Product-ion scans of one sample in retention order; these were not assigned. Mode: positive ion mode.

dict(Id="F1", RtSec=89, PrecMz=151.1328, Mz=[135.104, 105.069, 134.097, 151.132, 132.002, 120.079, 130.958, 121.085, 107.063, 110.011, 136.107, 110.976, 105.034, 108.054, 106.005, 104.047, 94.083, 128.996, 149.102, 93.055, 122.081, 134.019], rel=[1000, 326, 249, 176, 146, 116, 92, 75, 72, 72, 69, 61, 60, 59, 56, 55, 54, 53, 52, 49, 47, 37])

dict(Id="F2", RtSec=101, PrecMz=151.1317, Mz=[135.103, 134.095, 105.068, 121.028, 151.131, 120.084, 122.060, 122.036, 119.016, 103.054, 141.046, 148.109, 112.993, 104.049, 132.004, 132.079, 136.107, 110.059, 97.993, 107.071, 137.133, 109.074, 106.075, 140.024, 95.076, 118.981, 91.058], rel=[1000, 602, 401, 324, 221, 160, 100, 99, 97, 96, 96, 94, 91, 87, 87, 87, 85, 82, 81, 73, 67, 64, 63, 63, 60, 55, 34])

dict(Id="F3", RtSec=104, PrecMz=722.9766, Mz=[644.012, 207.035, 576.439, 581.990, 393.113, 414.948, 295.970, 408.966, 623.952, 391.887, 645.023, 467.093, 622.032, 575.407, 353.978, 319.265, 503.139, 652.436, 257.079, 368.998, 382.076, 722.968, 520.009, 571.352, 424.936, 376.947, 442.952, 602.022, 705.983, 340.986, 683.017, 441.529, 685.485, 317.174, 591.259, 630.141], rel=[1000, 163, 153, 151, 147, 147, 133, 133, 130, 126, 125, 122, 122, 120, 114, 112, 112, 110, 104, 100, 100, 100, 92, 90, 88, 86, 86, 86, 86, 82, 82, 80, 80, 78, 78, 78])

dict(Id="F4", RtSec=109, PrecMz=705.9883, Mz=[644.008, 602.019, 450.147, 645.027, 555.314, 414.932, 449.166, 207.027, 705.984, 505.029, 449.138, 689.998, 145.016, 283.106, 513.959, 477.837, 317.018, 331.959, 520.073, 527.049, 539.998, 646.016, 485.511, 644.111, 189.029, 481.962, 555.428, 603.023, 645.020, 407.032, 444.256, 559.182, 302.002, 335.099, 603.497, 330.022], rel=[1000, 314, 164, 152, 141, 139, 137, 135, 119, 118, 116, 116, 112, 110, 108, 104, 100, 98, 98, 98, 98, 96, 94, 94, 92, 92, 92, 92, 91, 89, 89, 87, 85, 85, 85, 83])

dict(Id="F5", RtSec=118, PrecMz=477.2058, Mz=[283.105, 317.102, 299.090, 281.078, 271.093, 207.032, 284.109, 289.108, 300.093, 477.202, 235.075, 189.022, 461.218, 216.065, 253.085, 219.114, 318.104, 290.115, 301.095, 246.916, 419.126, 246.041, 272.101, 275.080, 233.029, 255.090, 285.109, 137.070, 295.919, 208.039, 455.552, 147.014, 280.100, 254.089, 190.030, 301.121], rel=[1000, 673, 527, 401, 182, 161, 138, 134, 129, 125, 115, 105, 93, 90, 87, 82, 71, 66, 55, 53, 53, 51, 51, 51, 50, 50, 50, 49, 49, 48, 48, 48, 48, 46, 45, 45])

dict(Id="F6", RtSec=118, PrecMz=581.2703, Mz=[385.144, 207.031, 189.021, 403.153, 581.275, 386.148, 421.152, 208.035, 225.044, 291.099, 342.075, 166.007, 404.152, 128.001, 289.116, 383.053, 335.088, 405.185, 191.057, 287.084, 128.982, 319.114, 188.915, 275.999, 331.209, 386.954, 144.944, 385.397, 389.064, 393.192, 281.067, 467.303, 405.240, 136.075, 403.051, 431.108], rel=[1000, 920, 842, 742, 250, 180, 176, 167, 161, 147, 143, 139, 137, 135, 132, 132, 128, 128, 126, 126, 124, 124, 119, 117, 117, 117, 115, 115, 113, 113, 109, 109, 108, 104, 104, 104])

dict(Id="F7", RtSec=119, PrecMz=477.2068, Mz=[283.105, 299.090, 317.100, 281.079, 271.096, 284.109, 477.200, 253.083, 235.075, 219.110, 280.094, 261.119, 300.090, 289.109, 272.103, 385.134], rel=[1000, 164, 162, 79, 77, 76, 76, 69, 45, 33, 27, 27, 25, 25, 21, 21])

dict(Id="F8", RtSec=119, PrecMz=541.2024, Mz=[283.104, 317.081, 363.085, 345.075, 299.069, 335.091, 284.109, 346.079, 346.159, 318.082, 364.090, 336.095, 450.131, 346.655, 365.151], rel=[1000, 226, 213, 207, 146, 128, 107, 56, 55, 50, 47, 34, 33, 22, 21])

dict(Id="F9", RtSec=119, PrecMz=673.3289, Mz=[299.090, 281.080, 477.201, 317.101, 495.211, 478.205, 300.092, 318.105, 280.097, 496.212, 253.085, 282.087, 497.220, 378.160, 271.097, 235.074, 283.093, 317.064, 189.020, 413.060, 450.211, 475.184, 479.204, 403.144, 410.157, 335.094, 449.209, 302.111, 476.903, 319.104, 416.230, 477.016, 190.019, 379.149, 480.214, 583.225], rel=[1000, 948, 860, 824, 502, 338, 250, 213, 153, 152, 99, 94, 93, 87, 83, 82, 71, 69, 67, 61, 59, 59, 59, 56, 55, 50, 48, 43, 42, 41, 39, 38, 38, 37, 37, 37])

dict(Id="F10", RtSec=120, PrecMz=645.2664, Mz=[449.136, 317.078, 299.071, 450.140, 189.022, 335.089, 467.142, 207.034, 300.070, 318.082, 468.147, 336.098, 255.120, 261.129, 429.123, 559.625, 578.158, 433.152, 446.115, 451.134, 467.303, 245.115, 194.975, 298.064, 522.108, 321.093, 464.125, 386.146, 585.216, 277.124, 389.016, 419.016, 448.111, 230.046, 339.086, 356.124], rel=[1000, 350, 331, 316, 302, 292, 257, 176, 174, 111, 110, 100, 80, 68, 67, 67, 64, 61, 61, 60, 60, 58, 57, 57, 57, 56, 56, 55, 55, 54, 54, 54, 53, 51, 51, 51])

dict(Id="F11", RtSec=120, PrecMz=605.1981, Mz=[280.095, 345.076, 363.085, 317.077, 335.090, 410.153, 299.069, 346.084, 410.657, 559.184, 300.073, 282.089, 378.659, 560.181, 342.052, 399.173, 318.084, 336.096, 261.125, 136.073, 411.159, 236.080, 217.071, 337.051, 233.123, 367.071, 375.145, 378.152, 603.302, 337.080, 231.019, 283.101, 340.102, 377.128, 413.256, 107.045], rel=[1000, 660, 425, 421, 420, 267, 254, 206, 187, 149, 132, 130, 124, 124, 109, 107, 103, 99, 95, 78, 75, 71, 70, 69, 68, 65, 65, 65, 65, 64, 61, 61, 61, 61, 61, 60])

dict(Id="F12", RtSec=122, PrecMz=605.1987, Mz=[280.095, 345.075, 335.090, 299.068, 363.087, 317.080, 559.188, 261.124, 410.161, 364.083, 336.093, 346.079, 410.656, 378.157, 473.164, 347.081, 412.148, 300.074, 560.186, 235.066, 561.191, 411.655, 318.084, 374.147, 444.969, 283.106, 155.001, 142.986, 345.159, 179.116, 214.061, 226.070, 271.068, 105.034, 190.002, 289.108], rel=[1000, 671, 635, 615, 598, 427, 331, 213, 200, 172, 115, 105, 104, 67, 66, 64, 64, 62, 61, 60, 58, 57, 56, 56, 55, 53, 52, 51, 51, 51, 51, 51, 51, 50, 50, 50])

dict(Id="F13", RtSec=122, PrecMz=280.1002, Mz=[261.120, 207.034, 249.116, 247.094, 175.001, 190.028, 155.078, 107.051, 189.021, 119.051, 150.023, 254.077, 142.012, 165.037, 183.019, 195.008, 200.057, 136.071, 127.999, 241.053, 219.109, 271.100, 112.073, 149.026, 113.070, 178.073, 235.035, 277.034, 187.028, 225.914, 234.113, 244.060, 109.068, 154.986, 177.004, 178.998], rel=[1000, 763, 691, 686, 531, 511, 474, 469, 402, 366, 366, 356, 325, 325, 325, 325, 325, 314, 309, 309, 304, 304, 299, 299, 294, 294, 294, 284, 278, 278, 273, 273, 268, 268, 263, 263])

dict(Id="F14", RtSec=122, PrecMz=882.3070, Mz=[380.076, 622.179, 362.065, 361.047, 575.154, 335.088, 623.169, 333.054, 363.073, 577.155, 381.071, 318.057, 300.070, 365.041, 299.073, 576.146, 621.157, 347.047, 317.075, 389.000, 382.068, 638.185, 230.889, 228.031, 275.047, 163.051, 796.355, 687.180, 579.148, 208.999, 852.240, 403.083, 336.059, 612.157, 684.277, 326.075], rel=[1000, 848, 840, 698, 281, 239, 237, 193, 189, 169, 164, 157, 148, 148, 145, 141, 128, 121, 119, 118, 116, 114, 112, 111, 107, 106, 106, 104, 102, 101, 101, 97, 95, 95, 94, 92])

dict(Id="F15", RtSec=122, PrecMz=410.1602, Mz=[280.096, 317.089, 107.049, 335.089, 261.125, 405.180, 281.099, 325.116, 136.077, 299.066, 223.001, 282.085, 177.052, 323.249, 259.042, 321.987, 165.065, 301.076, 348.090, 211.023, 155.075, 193.023, 262.122, 283.099, 318.074, 333.077, 371.112, 299.032, 324.230, 202.015, 165.042, 284.001, 157.084, 199.132, 322.042, 147.041], rel=[1000, 129, 121, 110, 93, 91, 85, 76, 76, 73, 69, 66, 65, 63, 59, 58, 57, 57, 57, 56, 54, 54, 54, 54, 54, 54, 54, 53, 53, 52, 52, 52, 50, 50, 50, 49])

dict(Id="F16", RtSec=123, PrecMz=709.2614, Mz=[449.137, 467.148, 317.080, 207.033, 335.089, 450.141, 299.070, 189.022, 225.044, 451.134, 261.118, 709.253, 336.096, 429.155, 345.078, 412.156, 280.097, 275.054, 337.110, 433.157, 204.074, 510.142, 155.070, 311.037, 603.007, 448.220, 154.137, 542.142, 576.140, 283.116, 319.094, 338.192, 468.158, 602.013, 446.183, 471.144], rel=[1000, 297, 258, 256, 255, 199, 167, 149, 132, 85, 82, 79, 64, 60, 57, 57, 56, 56, 55, 55, 54, 51, 51, 51, 51, 50, 48, 48, 48, 46, 46, 46, 46, 46, 45, 45])

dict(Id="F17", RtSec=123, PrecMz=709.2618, Mz=[449.137, 450.137, 299.069, 335.089, 317.079, 467.144, 207.033, 709.257, 336.096, 189.021, 451.144, 469.155, 337.094, 470.139, 559.186, 452.138, 225.040, 179.004, 402.169, 428.076, 300.124, 318.084, 490.184, 705.984, 261.127, 431.145, 335.132, 435.146, 560.177, 445.066, 380.073, 451.656, 704.081, 576.156, 299.001, 473.164], rel=[1000, 369, 244, 241, 231, 199, 150, 106, 74, 69, 60, 60, 57, 54, 49, 47, 47, 46, 45, 45, 43, 42, 40, 40, 39, 39, 39, 39, 39, 37, 37, 37, 37, 36, 35, 35])

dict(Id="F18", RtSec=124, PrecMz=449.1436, Mz=[317.079, 335.088, 299.068, 380.069, 207.031, 365.045, 280.101, 237.118, 297.043, 321.117, 150.002, 105.071, 318.075, 379.044, 393.030, 295.809, 307.949, 315.047, 159.046, 189.021, 196.057, 272.006, 361.042, 189.046, 415.220, 219.025, 180.988, 209.002, 253.106, 326.122, 272.051, 300.086, 313.203, 107.049, 362.055, 364.931], rel=[1000, 972, 665, 592, 576, 419, 397, 385, 369, 363, 357, 341, 341, 335, 335, 330, 324, 324, 318, 313, 313, 313, 313, 307, 307, 302, 290, 290, 290, 290, 285, 285, 285, 279, 279, 279])

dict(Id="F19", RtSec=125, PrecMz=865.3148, Mz=[363.083, 345.073, 605.188, 559.180, 606.197, 335.089, 346.080, 317.083, 299.068, 479.157, 344.077, 365.107, 341.056, 318.085, 581.059, 643.132, 318.110, 504.600, 602.090, 609.904, 344.162, 426.994, 485.152, 300.069, 360.081, 607.179, 622.169, 261.128, 562.156, 290.073, 625.320, 591.201, 819.291, 673.248, 336.092, 356.262], rel=[1000, 854, 348, 274, 259, 233, 213, 194, 170, 133, 122, 117, 111, 109, 109, 109, 107, 107, 106, 106, 104, 104, 104, 102, 102, 102, 102, 98, 98, 93, 93, 91, 91, 89, 87, 87])

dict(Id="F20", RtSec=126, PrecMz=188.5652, Mz=[177.055, 168.047, 146.041, 146.058, 159.043, 107.048, 163.056, 116.952, 179.081, 186.064, 100.991, 167.995, 163.004, 97.970, 136.008, 136.035, 171.048, 173.097, 170.044, 100.961, 122.985, 134.097, 95.976, 105.944, 130.066, 133.094, 144.083, 111.043, 123.969, 130.968, 133.064, 145.061, 178.052, 128.046, 159.016, 90.044], rel=[1000, 771, 246, 242, 236, 163, 136, 134, 132, 127, 125, 125, 123, 121, 119, 119, 117, 117, 115, 111, 111, 111, 107, 107, 107, 107, 107, 106, 106, 106, 106, 106, 106, 104, 102, 100])

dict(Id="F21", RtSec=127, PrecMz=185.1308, Mz=[185.128, 140.109, 121.061, 113.025, 118.968, 152.066, 126.036, 111.043, 112.115, 151.067, 136.035, 130.949, 114.088, 122.095, 97.970, 157.064, 143.055, 164.006, 101.945, 141.954, 114.957, 116.968, 137.075, 157.129, 168.070, 110.978, 139.984, 142.960, 145.061, 113.964, 158.143, 127.965, 139.888, 153.062, 115.970, 129.977], rel=[1000, 263, 167, 165, 154, 154, 150, 146, 146, 143, 139, 135, 130, 130, 128, 126, 124, 120, 115, 115, 109, 109, 107, 107, 104, 102, 102, 102, 102, 100, 100, 94, 91, 85, 78, 78])

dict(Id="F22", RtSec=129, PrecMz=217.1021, Mz=[144.080, 217.103, 128.996, 134.958, 130.979, 143.997, 177.055, 103.057, 145.077, 143.081, 215.009, 215.114, 117.070, 149.017, 136.077, 159.041, 101.003, 130.058, 174.989, 112.989, 148.068, 215.090, 141.152, 139.051, 89.880, 123.080, 144.992, 206.017, 173.050], rel=[1000, 156, 107, 100, 98, 98, 92, 90, 90, 83, 83, 83, 81, 81, 79, 79, 73, 72, 70, 65, 62, 62, 61, 59, 53, 53, 51, 39, 36])

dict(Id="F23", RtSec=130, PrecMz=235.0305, Mz=[207.031, 189.021, 225.043, 185.129, 97.991, 110.976, 125.088, 222.158, 181.015, 149.024, 155.122, 199.143, 191.098, 208.039, 135.938, 230.956, 109.062, 162.988, 213.919, 218.937, 165.900, 193.998, 226.049, 143.017, 164.968, 158.928, 191.024, 191.054, 213.046, 174.987, 184.012, 147.976, 163.016, 179.073, 183.904, 131.905], rel=[1000, 254, 182, 121, 119, 116, 107, 106, 101, 95, 95, 92, 90, 89, 87, 86, 84, 84, 80, 78, 76, 76, 76, 75, 75, 73, 72, 69, 69, 66, 66, 64, 63, 63, 63, 57])

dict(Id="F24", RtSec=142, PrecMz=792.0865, Mz=[171.062, 644.010, 172.067, 645.006, 278.019, 529.542, 659.996, 542.044, 788.076, 750.030, 433.064, 486.003, 489.933, 684.099, 677.966, 171.094, 362.865, 441.140, 502.148, 173.007, 433.031, 457.477, 358.003, 151.948, 325.026, 173.063, 567.107, 268.036, 306.975, 682.201, 657.953, 522.908, 532.927, 583.253, 725.238, 498.085], rel=[1000, 136, 106, 61, 57, 44, 44, 43, 43, 42, 39, 39, 39, 39, 38, 37, 37, 35, 35, 34, 34, 34, 34, 33, 33, 32, 32, 31, 31, 31, 30, 29, 29, 29, 29, 29])

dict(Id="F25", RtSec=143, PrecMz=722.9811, Mz=[644.011, 251.080, 645.012, 443.974, 231.019, 470.954, 171.071, 369.947, 322.934, 258.011, 363.108, 576.094, 285.051, 705.961, 515.332, 250.872, 663.262, 456.982, 627.855, 185.034, 356.070, 533.111, 307.090, 491.930, 436.995, 666.372, 399.165, 423.182, 495.959, 632.161, 343.191, 302.033, 478.847, 622.044, 433.089, 451.132], rel=[1000, 273, 186, 169, 164, 162, 159, 155, 150, 147, 138, 130, 128, 128, 126, 123, 123, 121, 118, 116, 116, 116, 114, 114, 111, 109, 106, 106, 106, 106, 104, 101, 101, 101, 99, 99])

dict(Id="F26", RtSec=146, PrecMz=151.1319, Mz=[135.103, 134.096, 151.131, 105.068, 120.081, 103.055, 136.108, 110.980, 137.042, 88.013, 110.008, 84.955, 122.095, 140.067, 91.054, 106.071, 123.091, 132.003, 149.053, 107.078, 133.970, 113.964, 126.067, 149.024, 137.071, 125.102], rel=[1000, 802, 564, 368, 337, 225, 221, 151, 140, 136, 132, 130, 126, 126, 122, 122, 114, 114, 112, 103, 103, 97, 97, 93, 87, 50])

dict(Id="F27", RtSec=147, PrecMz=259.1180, Mz=[259.114, 237.087, 156.972, 154.075, 106.946, 125.095, 216.066, 234.054, 102.942, 123.117, 251.945, 233.062, 119.042, 219.007, 114.965, 257.076, 128.987, 181.076, 215.192, 190.068, 257.240, 133.062, 190.040, 140.996, 143.029, 152.953, 159.136, 243.007, 152.103, 185.001, 200.043, 121.081, 235.069, 204.888, 201.102, 249.072], rel=[1000, 97, 89, 87, 84, 80, 79, 76, 75, 75, 74, 71, 69, 69, 67, 67, 66, 66, 66, 65, 65, 63, 63, 62, 62, 62, 62, 61, 60, 60, 60, 58, 58, 57, 53, 52])

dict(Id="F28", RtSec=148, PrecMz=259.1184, Mz=[219.107, 257.243, 156.959, 193.073, 135.074, 214.061, 112.071, 212.077, 225.119, 230.022, 110.978, 155.075, 171.996, 145.124, 175.027, 172.028, 208.007, 221.047, 176.991, 113.067, 219.052, 135.122, 220.935, 253.064, 135.945, 145.071, 149.965, 237.062, 249.902, 193.018, 178.905, 189.016, 136.076, 159.141, 212.103, 239.080], rel=[1000, 969, 740, 740, 698, 698, 657, 646, 646, 636, 604, 594, 594, 583, 583, 573, 573, 573, 563, 542, 542, 531, 521, 521, 511, 511, 511, 511, 500, 480, 469, 469, 459, 459, 448, 438])

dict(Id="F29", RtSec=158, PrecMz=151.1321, Mz=[135.104, 134.096, 151.131, 120.079, 105.069, 115.055, 116.925, 122.096, 115.998, 92.056, 116.965, 133.035, 112.957, 132.079, 106.071, 138.086, 100.955, 149.136, 110.005, 133.094, 136.108, 103.054, 111.009, 135.004, 121.088, 137.049, 137.119, 132.001, 129.021, 135.940, 138.013, 108.077, 117.074, 142.038], rel=[1000, 393, 210, 177, 99, 78, 78, 78, 77, 75, 73, 73, 72, 72, 68, 68, 65, 65, 64, 63, 63, 62, 61, 56, 51, 50, 47, 46, 45, 45, 45, 44, 36, 30])

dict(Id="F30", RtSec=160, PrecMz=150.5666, Mz=[135.104, 134.097, 105.068, 120.081, 132.008, 122.060, 116.975, 103.057, 128.987, 119.075, 122.016, 136.102, 123.095, 111.009, 118.062, 134.947, 133.085, 137.110, 106.065, 133.977, 137.995, 137.038, 62.001, 116.935, 131.917], rel=[1000, 157, 99, 64, 59, 58, 57, 52, 52, 51, 48, 47, 44, 43, 43, 42, 41, 38, 37, 37, 37, 36, 35, 32, 29])

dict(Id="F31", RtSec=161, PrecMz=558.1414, Mz=[303.067, 348.052, 330.041, 285.060, 366.059, 511.103, 255.063, 495.142, 558.140, 306.069, 512.114, 267.053, 273.071, 304.072, 181.094, 283.030, 417.120, 329.209, 212.997, 332.315, 282.052, 346.028, 305.044, 319.102, 219.047, 435.786, 187.029, 286.062, 218.063, 423.084, 327.221, 348.937, 403.967, 220.047, 235.029, 251.077], rel=[1000, 799, 413, 366, 302, 289, 276, 268, 268, 195, 178, 173, 158, 158, 156, 154, 150, 148, 146, 146, 139, 133, 129, 129, 126, 126, 124, 124, 122, 122, 120, 120, 120, 118, 118, 118])

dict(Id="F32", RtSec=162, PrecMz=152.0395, Mz=[150.127, 135.104, 105.069, 134.094, 137.038, 136.106, 120.084, 133.067, 119.031, 133.087, 118.968, 97.932, 122.060, 94.029, 133.005, 132.013, 150.019, 144.083, 145.033, 116.995, 137.105], rel=[1000, 847, 296, 209, 209, 181, 114, 97, 94, 86, 84, 83, 83, 80, 78, 77, 75, 74, 74, 64, 60])

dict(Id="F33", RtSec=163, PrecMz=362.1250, Mz=[257.078, 181.097, 219.042, 303.068, 248.073, 255.061, 229.099, 237.057, 267.042, 182.102, 251.081, 285.055, 194.067, 256.062, 217.053, 205.241, 291.076, 275.084, 172.054, 200.074, 207.043, 268.033, 298.069, 110.066, 337.084, 209.080, 273.075, 322.988, 288.040, 333.059, 335.048, 266.081, 146.055, 304.066, 208.059, 136.075], rel=[1000, 866, 419, 408, 369, 333, 313, 261, 248, 235, 203, 188, 173, 173, 168, 164, 164, 153, 151, 151, 151, 151, 147, 143, 143, 140, 140, 138, 136, 136, 134, 132, 130, 130, 127, 125])

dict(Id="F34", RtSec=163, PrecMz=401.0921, Mz=[171.062, 251.086, 285.057, 401.089, 267.045, 255.069, 115.960, 313.053, 252.083, 375.091, 144.083, 219.040, 172.996, 229.099, 331.060, 237.054, 332.062, 191.005, 303.066, 209.019, 348.997, 133.048, 154.105, 181.982, 366.989, 140.994, 357.996, 271.045, 115.038, 274.971, 367.986, 368.013, 370.024, 268.046, 257.095, 133.971], rel=[1000, 721, 418, 316, 277, 271, 255, 255, 242, 242, 229, 216, 210, 210, 210, 197, 195, 190, 190, 175, 158, 149, 149, 149, 149, 145, 145, 143, 141, 141, 141, 141, 139, 136, 132, 130])

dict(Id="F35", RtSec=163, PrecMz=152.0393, Mz=[150.127, 135.103, 136.109, 134.095, 105.068, 107.080, 132.006, 106.075, 125.983, 150.012, 120.080, 91.050, 133.092, 90.974, 143.005, 110.009, 119.967, 137.040, 117.053, 104.056, 121.083], rel=[1000, 720, 185, 169, 105, 73, 68, 63, 62, 59, 58, 53, 51, 48, 47, 46, 44, 44, 42, 41, 31])

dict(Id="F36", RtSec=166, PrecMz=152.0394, Mz=[150.127, 135.104, 105.069, 134.095, 106.073, 120.082, 115.059, 136.107, 138.079, 132.006, 91.054, 122.082, 134.942, 135.004, 110.977, 116.952, 149.123, 118.065, 149.014, 121.079, 127.990, 150.152, 95.076, 146.995, 111.009, 146.031], rel=[1000, 589, 281, 266, 124, 122, 84, 80, 77, 75, 74, 73, 72, 67, 66, 65, 65, 61, 61, 60, 59, 59, 58, 54, 52, 46])

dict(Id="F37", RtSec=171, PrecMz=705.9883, Mz=[644.006, 646.006, 602.017, 374.963, 643.823, 705.979, 311.009, 494.941, 439.107, 515.124, 130.065, 514.117, 491.150, 645.017, 303.065, 438.978, 515.043, 455.993, 622.022, 601.855, 538.012, 446.276, 582.012, 648.649, 222.998, 375.985, 404.007, 447.151, 620.978, 608.892, 627.023, 704.144, 218.057, 602.061, 646.290, 227.085], rel=[1000, 197, 174, 151, 149, 149, 136, 132, 124, 124, 122, 122, 120, 117, 115, 115, 113, 107, 101, 99, 94, 90, 90, 90, 88, 88, 88, 86, 84, 82, 82, 82, 80, 78, 78, 76])

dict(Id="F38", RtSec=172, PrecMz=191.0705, Mz=[191.067, 121.970, 166.115, 178.017, 146.034, 167.046, 130.068, 170.050, 144.978, 141.041, 141.955, 109.991, 132.084, 91.054, 98.957, 105.070, 189.106, 128.989, 144.071, 165.065, 176.074, 133.961, 125.983, 146.055, 106.071, 148.970, 116.930, 107.047, 132.001], rel=[1000, 99, 65, 64, 60, 53, 51, 49, 49, 47, 46, 46, 45, 44, 44, 43, 39, 39, 39, 38, 36, 36, 35, 35, 34, 30, 30, 28, 26])

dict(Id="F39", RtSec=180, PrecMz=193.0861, Mz=[193.083, 159.064, 170.071, 152.061, 129.044, 174.993, 128.007, 165.009, 131.005, 148.999, 177.004, 132.049, 161.062, 167.037, 95.087, 105.071, 109.993, 146.959, 155.011, 191.070, 120.037, 97.099, 145.933, 137.000, 133.060, 161.199, 150.114, 168.066], rel=[1000, 157, 96, 91, 90, 89, 82, 78, 76, 76, 75, 74, 74, 71, 67, 67, 67, 65, 63, 59, 57, 56, 53, 50, 46, 46, 42, 23])

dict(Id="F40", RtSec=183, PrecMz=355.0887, Mz=[189.052, 190.055, 186.043, 223.029, 205.015, 107.047, 187.007, 207.031, 188.040, 108.051, 191.066, 207.054, 224.032, 269.083, 149.059, 186.143, 241.035, 227.019, 187.046, 169.075, 165.029, 252.995, 147.031, 151.978, 259.031], rel=[1000, 143, 116, 88, 70, 65, 56, 39, 36, 35, 32, 32, 31, 28, 27, 26, 23, 22, 21, 21, 21, 21, 21, 20, 20])

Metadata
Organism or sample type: Actinomyces meyeri
Instrument: maXis
Material: biofilm extract
Title: LCMS data from oral isolates during in vitro metabolism of sugar and lactate
